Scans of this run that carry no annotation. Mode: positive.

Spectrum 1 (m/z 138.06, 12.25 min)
# high
95.9384; 119.9804
# mid
97.0089; 121.0466
# low
68.9265; 110.0378

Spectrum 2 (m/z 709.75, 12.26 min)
# high
691.2582; 692.2380
# mid
665.0178; 673.1167
# low
581.2554; 627.2005; 629.8973; 633.2693; 645.1135; 647.1318; 650.1382; 655.3784; 656.2229; 666.4731; 674.0627; 677.1339; 690.7124; 692.9712

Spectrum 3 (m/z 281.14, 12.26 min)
# high
263.0198
# mid
235.1337
# low
221.1503; 236.9680; 245.0245; 252.9920; 264.1285

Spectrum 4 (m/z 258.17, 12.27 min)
# high
240.0295
# mid
212.1240; 214.0216; 230.1476; 241.0529
# low
123.1546; 147.1351; 157.9933; 165.0167; 187.0072; 198.1944; 213.1897; 215.9751; 223.2505; 226.0019; 231.0538; 239.1285; 243.1889

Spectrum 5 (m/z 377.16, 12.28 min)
# high
359.0684
# mid
358.1160
# low
315.2900; 317.1168; 331.1902; 332.1973; 333.1425; 341.0647; 344.9103; 349.0639; 360.1738

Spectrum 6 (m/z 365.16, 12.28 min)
# high
347.0601
# mid
346.1438
# low
287.0699; 301.1286; 303.1396; 311.0883; 319.1427; 320.1058; 321.1585; 329.0947; 337.2537; 347.9983

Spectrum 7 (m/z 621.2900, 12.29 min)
# high
603.0970
# mid
500.1551
# low
299.2550; 301.2433; 559.2439; 575.3417; 577.2681; 584.6948; 585.4254; 602.2298; 603.8316; 604.3525; 612.1040

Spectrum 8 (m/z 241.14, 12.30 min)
# high
222.9629
# mid
194.9727
# low
177.0082; 181.0208; 196.0746; 199.0150; 205.0282; 208.9129; 213.0118; 224.0796

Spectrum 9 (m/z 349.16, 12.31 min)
# high
331.1530
# mid
303.1390; 313.1322; 330.2084
# low
277.2068; 285.1957; 289.1130; 304.1103; 305.2096; 332.1765; 349.1567

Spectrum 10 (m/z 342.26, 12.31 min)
# high
324.0569; 325.0943
# mid
296.0028; 296.9642; 298.1195
# low
140.1067; 279.1063; 280.1890; 288.1560; 306.1848; 307.0668; 314.1459

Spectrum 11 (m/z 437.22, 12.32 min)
# high
419.0962
# mid
391.0653; 420.0575
# low
355.1716; 373.2537; 375.1200; 379.2908; 391.9331; 393.1227; 400.2496; 401.0742; 418.2572

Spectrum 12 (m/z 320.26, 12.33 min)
# high
180.0760
# mid
302.1053

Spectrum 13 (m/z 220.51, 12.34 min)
# high
202.0432; 203.0115
# mid
174.1257; 175.0315; 176.9982; 178.0876; 179.1103; 192.0196; 193.2207
# low
148.0831; 149.9562; 159.0319; 160.0802; 160.9852; 162.0315; 163.0347; 176.1294; 205.1740

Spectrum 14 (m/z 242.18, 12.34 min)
# high
197.0849; 224.0474; 242.1765
# mid
154.1573; 196.1552; 200.1314; 225.1455
# low
168.1004; 172.0789; 181.9423; 198.2059; 199.0224; 207.1484; 209.9668; 214.0464

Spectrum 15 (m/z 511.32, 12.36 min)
# high
493.1969
# mid
502.7575
# low
465.3910; 466.2910; 467.2522; 475.1373; 494.2821

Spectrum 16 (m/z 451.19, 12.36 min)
# high
433.0923
# mid
405.0782; 415.0864; 432.1896
# low
370.7402; 386.9241; 391.2494; 406.1127; 407.0450; 408.1304; 414.1317; 423.0508; 424.1847; 434.1385; 441.7085

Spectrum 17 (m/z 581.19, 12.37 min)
# high
562.2009; 563.0937
# mid
537.2825; 544.9969; 564.1088
# low
422.3165; 490.5491; 492.1302; 507.4684; 517.0969; 535.0506; 536.2138; 538.2646; 544.0187; 546.2294; 550.1973; 571.5565; 572.4000

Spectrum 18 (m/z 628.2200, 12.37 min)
# high
610.2356
# mid
592.9675; 609.3424
# low
480.3900; 500.2268; 510.0560; 547.2968; 548.3381; 553.1135; 567.1203; 575.0184; 582.0150; 583.3035; 584.2296; 591.2159; 592.0508; 596.0515; 611.2969

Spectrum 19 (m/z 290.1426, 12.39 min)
# high
272.1372; 272.9592
# mid
244.0851
# low
109.0150; 151.1661; 169.0178; 201.0364; 202.0138; 202.9591; 216.1905; 230.1490; 245.1353; 246.0000; 254.1373; 258.0425; 262.0526; 271.3336

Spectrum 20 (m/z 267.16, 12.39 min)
# high
249.0582
# low
177.0519; 193.1087; 203.2036; 207.0576; 207.9842; 221.1152; 223.0851; 224.1214; 231.0129; 234.9777; 239.0650; 250.0689

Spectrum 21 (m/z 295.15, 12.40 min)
# high
277.0251
# low
235.0661; 249.1659; 250.1809; 250.9678; 259.1252; 267.1207; 276.1678; 277.9668

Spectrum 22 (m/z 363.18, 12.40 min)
# high
345.0702
# mid
317.1198; 327.2150; 344.2550; 346.0923
# low
275.1628; 281.0025; 301.1692; 303.2194; 318.1281; 319.1384; 331.2870; 335.1302

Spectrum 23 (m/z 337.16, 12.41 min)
# high
319.0722
# mid
291.2211; 301.0678
# low
273.2117; 275.0857; 293.1641; 309.2137; 320.0085

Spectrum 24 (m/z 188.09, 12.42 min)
# high
169.9501
# mid
125.9435; 142.0468; 145.9838; 159.9912
# low
83.9193; 99.8709; 109.9760; 127.9698; 143.9397; 145.0951; 152.0487; 156.0163; 171.2086

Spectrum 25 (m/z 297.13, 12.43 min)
# high
279.0940
# mid
250.9841; 280.1279
# low
208.9981; 226.9995; 236.0622; 237.0502; 252.0446; 253.0374; 255.2293; 261.0261; 269.0720; 278.1780

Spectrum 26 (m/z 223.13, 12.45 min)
# high
205.0795
# mid
163.0580; 177.1034; 181.0163
# low
149.0034; 159.1633; 165.1089; 167.1205; 179.1057; 187.1125; 195.1279; 204.1254; 206.0576; 208.2646

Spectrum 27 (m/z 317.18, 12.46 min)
# high
299.1258
# mid
271.1038; 281.1411
# low
253.0630; 255.1403; 257.1366; 272.1434; 273.1288; 274.2866; 275.1635; 289.1439; 300.0841

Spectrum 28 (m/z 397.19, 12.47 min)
# high
379.0319
# mid
324.1317; 350.9780; 361.0656
# low
241.0443; 288.3293; 306.1988; 308.2668; 333.0799; 333.9908; 350.1768; 352.1088; 353.1088; 354.0126; 364.8204; 378.2982; 379.8903; 387.9511

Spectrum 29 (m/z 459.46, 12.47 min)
# high
441.0850
# mid
442.2346
# low
331.3834; 381.3804; 397.2993; 413.3123; 414.1577; 415.0253; 416.2085; 423.2297; 424.0271; 427.1960; 428.0323

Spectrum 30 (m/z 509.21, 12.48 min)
# high
491.0777
# mid
473.1616; 492.0727
# low
445.0102; 447.2885; 463.1473; 464.2264; 465.3036; 472.1286; 474.0649; 490.2087; 499.8070

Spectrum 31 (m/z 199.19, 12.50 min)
# high
180.9418
# mid
157.0402; 157.9591; 163.0897; 171.0061
# low
80.9295; 82.9911; 83.9346; 96.0754; 96.9787; 106.9602; 111.0505; 121.9558; 138.8448; 140.0390; 152.9385; 167.1046; 181.8362

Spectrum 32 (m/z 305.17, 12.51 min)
# high
287.1045
# mid
286.2236
# low
245.1759; 259.0693; 260.1865; 261.0993; 269.0868; 273.0934; 277.0659; 288.1741

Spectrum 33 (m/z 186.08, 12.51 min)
# high
168.0415
# mid
126.0015; 143.9564
# low
59.8866; 127.0596; 138.0655; 140.0603; 141.8896; 158.1302; 169.0473; 186.0822

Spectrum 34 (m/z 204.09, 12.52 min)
# high
125.9214; 185.9731
# mid
167.9081
# low
138.0633; 144.1020; 162.0592; 176.0561

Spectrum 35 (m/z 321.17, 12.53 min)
# high
303.0552
# mid
275.2032
# low
180.2112; 259.0273; 261.0811; 265.1435; 276.0914; 285.1575; 291.1035; 293.1740; 303.9774

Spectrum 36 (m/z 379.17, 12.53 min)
# high
361.1037
# mid
333.1136; 360.2321
# low
319.0141; 325.1770; 332.3249; 334.1452; 335.1077; 343.1262; 346.9935; 351.0799; 361.9917

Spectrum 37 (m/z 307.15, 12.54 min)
# high
289.0372
# low
242.9547; 246.0966; 247.1035; 261.0976; 262.1006; 263.1723; 265.0824; 270.9840; 275.0762; 279.1149; 288.0694; 290.0893

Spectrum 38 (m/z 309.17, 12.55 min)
# high
291.0747
# low
249.1059; 263.1022; 264.1452; 267.0854; 273.1066; 277.1631; 281.2367; 290.1056; 292.0670

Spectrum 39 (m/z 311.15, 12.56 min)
# high
293.0748
# mid
265.0368; 275.0202
# low
227.1120; 250.9917; 266.1041; 267.1544; 269.1191; 283.2573; 293.9388

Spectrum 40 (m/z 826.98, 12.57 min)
# high
808.1217; 808.7423; 809.3383
# mid
746.1223; 772.2822; 782.1129; 782.6793; 783.2496; 790.5042; 791.2774; 795.5158
# low
419.0708; 475.5157; 579.9558; 717.8865; 745.2679; 780.1826; 817.7920

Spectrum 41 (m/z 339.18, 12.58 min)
# high
321.0334
# mid
303.0605
# low
279.2598; 285.1397; 293.1520; 294.0416; 295.0242; 296.1519; 311.0574; 322.0187

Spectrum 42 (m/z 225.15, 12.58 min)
# high
207.0311
# mid
165.1029
# low
125.0521; 138.9718; 151.0583; 160.9966; 163.0994; 168.9788; 179.0800; 180.0416; 181.1823; 183.0667; 189.0802; 197.0355; 206.1900; 208.0667

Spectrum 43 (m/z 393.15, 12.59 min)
# high
375.0503
# mid
357.0799
# low
249.2119; 250.1954; 331.1703; 347.1015; 348.1080; 349.1312; 365.0462; 374.2106; 376.0885

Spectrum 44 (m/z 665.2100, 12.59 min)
# high
646.3706; 647.1510
# mid
629.0587; 648.2121
# low
533.2468; 551.2596; 583.2098; 593.2712; 603.2831; 611.3400; 621.3223; 628.2659; 629.6107; 632.3976; 633.3279; 643.1282; 655.5786; 656.7533

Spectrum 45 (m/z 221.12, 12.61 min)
# high
203.0516
# low
160.9941; 163.0366; 164.9742; 175.0221; 176.9972; 179.0272; 192.0693; 193.0768; 204.1108

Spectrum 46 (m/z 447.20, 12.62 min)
# high
429.0770
# mid
411.1002; 428.2720
# low
365.0862; 383.0185; 384.1815; 385.2116; 401.1249; 402.2245; 403.0337; 414.9856; 429.9511

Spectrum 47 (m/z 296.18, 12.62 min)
# high
277.9774
# mid
251.0400; 268.1940; 278.9419
# low
233.9392; 236.1899; 250.2655; 252.0620; 253.0923; 254.2942; 260.1447; 263.9908

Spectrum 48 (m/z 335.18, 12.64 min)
# high
317.0826
# mid
288.9924; 299.0512
# low
271.0931; 275.0756; 290.1191; 291.2193; 303.1307; 307.0943; 316.0496; 318.0493

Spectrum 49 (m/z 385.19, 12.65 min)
# high
367.0958
# mid
339.0674
# low
247.1482; 321.1271; 322.0236; 325.2288; 340.1917; 341.2488; 349.1113; 353.2461; 368.0689; 376.4212

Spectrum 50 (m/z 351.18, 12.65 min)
# high
333.0815
# mid
305.0477; 315.0215
# low
287.0115; 291.1474; 305.9874; 307.0875; 319.0780; 323.0111; 332.2704; 334.1681

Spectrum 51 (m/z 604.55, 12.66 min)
# high
586.0474
# mid
568.5751; 586.5881; 587.2306
# low
417.0877; 476.2607; 540.3599; 543.1428; 545.3353; 551.1737; 559.1348; 560.0522; 560.8287; 568.0428; 569.2643; 574.6182; 576.4123; 594.8938

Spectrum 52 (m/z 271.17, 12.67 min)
# high
211.0965
# mid
253.0305
# low
210.0570; 225.0596; 227.1294; 229.1049; 234.9211; 242.9142

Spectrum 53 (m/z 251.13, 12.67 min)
# high
233.0472
# mid
205.0969
# low
177.1805; 191.0743; 194.9946; 207.0439; 209.1255; 215.2469; 223.1876; 232.1677; 234.1709

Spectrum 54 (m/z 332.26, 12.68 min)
# high
314.1152
# mid
166.1361; 288.2374; 315.1043
# low
152.1178; 272.2145; 286.0960; 287.1483; 289.1920; 290.1141; 296.2395; 297.1082; 300.0296; 304.1249; 305.0437; 313.2670

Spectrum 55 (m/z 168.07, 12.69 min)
# high
126.0131
# mid
124.0752; 138.0115; 150.0450
# low
97.9455; 107.9088; 109.1175; 110.0184; 122.1454; 125.0874; 126.9625; 140.1050; 150.9593

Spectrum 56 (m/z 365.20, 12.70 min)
# high
347.0610
# mid
346.3187
# low
301.1569; 302.0573; 303.1917; 305.1012; 319.1678; 320.2387; 321.1356; 329.2151; 337.1402; 348.2148

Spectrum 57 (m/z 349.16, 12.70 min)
# high
331.0998
# mid
303.0953; 313.0809
# low
285.1355; 287.1022; 304.2013; 305.0795; 317.0470; 330.1391; 332.1299

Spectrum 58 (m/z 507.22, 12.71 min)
# high
489.1085
# mid
471.1573
# low
433.2919; 444.1595; 445.1698; 446.6697; 461.1303; 462.2891; 463.1756; 479.1242; 488.3318; 490.0352; 498.3708

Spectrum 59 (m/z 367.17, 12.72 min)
# high
349.0396
# mid
331.1403; 350.0642
# low
302.9792; 307.1837; 321.1049; 322.0050; 323.1452; 348.1444

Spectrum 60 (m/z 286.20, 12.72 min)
# high
227.0676
# mid
268.0196
# low
138.9502; 254.1955; 258.1166; 269.1367

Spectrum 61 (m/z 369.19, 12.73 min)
# high
351.1192
# mid
352.1283
# low
309.1906; 310.3420; 323.0712; 324.1075; 325.1697; 326.0566; 327.1248; 332.8484; 337.1946; 341.1188; 350.2231

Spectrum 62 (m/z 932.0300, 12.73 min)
# high
913.2871
# mid
887.6039; 895.3950; 901.6844; 909.0377
# low
507.3112; 589.4444; 684.2770; 684.9299; 814.3871; 833.4195; 869.5021; 882.1729; 886.9901; 888.2653; 891.4172; 900.7101; 914.1989

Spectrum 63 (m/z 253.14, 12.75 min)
# high
235.0416
# low
175.1542; 189.1296; 193.1372; 196.9992; 207.0704; 209.0323; 211.0230; 217.1192; 220.9940; 225.0519; 234.1880; 236.0305

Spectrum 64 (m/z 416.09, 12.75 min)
# high
398.0639
# low
338.0347; 372.1410; 397.2358; 399.0329

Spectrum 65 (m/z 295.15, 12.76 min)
# high
277.0497
# low
235.0045; 249.0985; 251.0243; 253.1532; 259.0468; 267.0920; 277.9505

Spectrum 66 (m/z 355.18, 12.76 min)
# high
337.0726
# mid
309.1727; 337.9986
# low
295.1731; 310.1098; 311.1304; 312.0785; 313.2303; 319.0982; 323.0667; 327.2020

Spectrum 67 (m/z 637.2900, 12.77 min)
# high
619.1835
# mid
484.2123; 601.1991; 620.1928
# low
466.2717; 589.4247; 593.2939; 602.0383; 618.2413

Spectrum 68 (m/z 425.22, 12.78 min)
# high
407.1320
# mid
389.0644; 408.2049
# low
361.0671; 379.1590; 380.0810; 381.1794; 382.0544; 390.1571; 393.0517; 397.1517; 406.2594

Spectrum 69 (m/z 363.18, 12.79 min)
# high
345.0898
# mid
327.0710
# low
299.0400; 303.1739; 317.0848; 319.3738; 335.1284; 344.1625; 345.9229

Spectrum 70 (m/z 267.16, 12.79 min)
# high
249.0392
# low
206.9481; 209.0265; 220.9658; 223.0314; 225.0909; 230.9312; 239.0807; 250.0423

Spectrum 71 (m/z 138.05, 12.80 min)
# high
95.9260; 119.9669
# mid
96.9063; 110.0378
# low
54.9873; 68.9368; 81.8890; 92.1078; 122.9056

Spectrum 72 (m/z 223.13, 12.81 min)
# high
205.0353
# mid
163.0462; 176.9966; 180.9286; 194.9870; 223.1324
# low
149.0648; 159.0445; 164.9786; 187.0752; 205.9642

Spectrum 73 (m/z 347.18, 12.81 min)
# high
329.0839
# mid
311.1200
# low
287.1360; 301.1029; 302.0464; 315.1984; 319.2110; 329.9989

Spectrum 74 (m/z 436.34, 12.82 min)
# high
418.1612
# mid
391.2448; 419.1087
# low
373.1692; 374.3441; 383.1845; 390.0606; 392.2959; 393.1703; 400.1642; 401.0038

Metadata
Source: Spheciospongia vesparium
Mass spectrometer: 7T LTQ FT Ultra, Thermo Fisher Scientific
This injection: setting: near-shore hard bottom reef; method: reverse phase LC, positive ESI, FT-ICR; treatment: inhalant reef water; material: seawater dissolved organic matter extract
Title: MetaboLights MTBLS281 - GNPS Sponge exhalent seawater contains a unique chemical profile of dissolved organic matter
Tags: Coral reef sea water
MassIVE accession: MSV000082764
